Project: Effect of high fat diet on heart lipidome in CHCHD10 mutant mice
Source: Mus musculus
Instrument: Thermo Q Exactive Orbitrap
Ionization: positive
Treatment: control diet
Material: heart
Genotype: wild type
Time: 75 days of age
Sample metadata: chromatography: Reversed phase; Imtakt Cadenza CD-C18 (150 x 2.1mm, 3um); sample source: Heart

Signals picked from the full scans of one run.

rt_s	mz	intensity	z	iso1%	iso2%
1275	766.6542	1.9e6	1	51	11
1275	908.6430	1.6e6	1	48	-
1275	673.4796	1.4e6	1	45	-
1275	774.6367	8.0e5	1	55	-
1275	891.6545	7.1e5	-	-	-
1275	824.1665	4.9e5	-	-	-
1275	658.5793	4.4e5	-	-	-
1275	706.5994	2.9e5	-	-	-
1276	515.4124	3.8e5	-	-	-
1276	379.2838	3.3e5	-	-	-
1278	878.6988	4.5e6	1	51	17
1278	607.4698	2.7e6	1	44	-
1278	754.6545	2.4e6	1	52	11
1278	714.6025	2.2e6	1	71	-
1278	1160.0015	1.2e6	1	92	36
1278	704.6172	1.1e6	1	40	-
1278	922.7698	8.9e5	1	66	-
1278	948.7842	7.1e5	-	-	-
1278	743.7046	7.0e5	-	-	-
1278	902.7432	4.9e5	-	-	-
1278	946.7685	4.8e5	-	-	-
1278	752.5050	4.8e5	-	-	-
1278	904.7157	4.7e5	-	-	-
1278	719.5578	4.6e5	-	-	-
1278	720.5587	3.6e5	-	-	-
1278	945.7139	3.0e5	-	-	-
1278	695.0094	2.8e5	-	-	-
1278	474.4018	2.7e5	-	-	-
1279	831.6947	1.4e6	1	48	-
1279	287.2365	1.1e6	-	-	-
1280	361.2733	2.9e6	1	22	-
1280	780.6700	2.1e6	1	53	-
1280	829.6873	9.6e5	-	-	-
1280	785.6249	8.8e5	-	-	-
1280	666.5815	6.7e5	-	-	-
1280	950.7994	6.6e5	1	61	-
1280	955.7548	4.0e5	-	-	-
1281	808.6203	6.2e6	1	49	-
1281	1186.0174	4.3e6	1	79	34
1281	832.6200	2.7e6	1	57	-
1281	725.3959	2.1e6	1	30	-
1281	569.5137	1.3e6	1	27	-
1281	593.5018	1.1e6	-	-	-
1281	798.6336	8.1e5	1	56	-
1281	746.6397	6.7e5	-	-	-
1281	671.5600	6.6e5	1	53	-
1281	269.2260	6.2e5	-	-	-
1282	852.6833	2.0e6	1	61	-
1282	912.7044	1.3e6	1	54	-
1282	856.6758	1.2e6	1	70	-
1282	654.6023	1.2e6	1	50	-
1282	830.6025	1.1e6	1	51	-
1282	712.6088	7.9e5	1	54	-
1282	311.2577	7.3e5	-	-	-
1282	854.6022	5.2e5	-	-	-
1282	646.5753	5.1e5	-	-	-
1282	265.2522	5.0e5	-	-	-
1282	651.5316	4.2e5	-	-	-
1282	708.4976	3.5e5	-	-	-
1282	944.7534	3.1e5	-	-	-
1284	918.6947	2.1e6	1	79	-
1284	738.6235	1.3e6	1	46	-
1284	680.6178	1.1e6	1	46	27
1284	702.4882	1.0e6	1	41	-
1284	920.7533	5.4e5	-	-	-
1284	928.7616	5.3e5	-	-	-
1284	949.7875	4.6e5	-	-	-
1284	900.7279	4.1e5	-	-	-
1284	1193.7947	2.9e5	-	-	-
1285	926.7459	7.1e5	-	-	-
1285	953.7395	5.3e5	1	64	-
1285	694.6334	3.7e5	-	-	-
1285	632.5278	3.6e5	-	-	-
1285	679.4805	2.9e5	-	-	-
1285	383.3305	2.9e5	-	-	-
1285	610.5769	2.6e5	-	-	-
1286	836.6592	1.4e6	1	60	-
1286	728.5045	1.1e6	1	38	-
1286	796.6653	7.7e5	-	-	-
1286	710.5416	6.7e5	1	26	-
1286	711.5141	5.5e5	1	39	-
1286	925.7094	2.9e5	-	-	-
1286	625.2366	2.7e5	-	-	-
1286	858.6836	2.7e5	-	-	-
1286	624.5549	2.5e5	-	-	-
1287	365.3046	4.9e5	-	-	-
1287	701.4858	3.1e5	-	-	-
1287	1072.3252	3.1e5	-	-	-
1287	951.7220	2.8e5	-	-	-
1287	931.6985	2.8e5	-	-	-
1288	854.6977	1.6e6	1	57	-
1288	699.4949	5.4e5	-	-	-
1288	598.5595	5.0e5	1	54	-
1288	804.6698	4.3e5	-	-	-
1290	670.5452	2.6e6	1	22	-
1290	746.6070	2.4e6	1	56	-
1290	834.6360	1.9e6	1	49	-
1290	810.6366	1.6e6	1	45	-
1290	683.5234	1.2e6	-	-	-
1290	709.5381	1.1e6	-	-	-
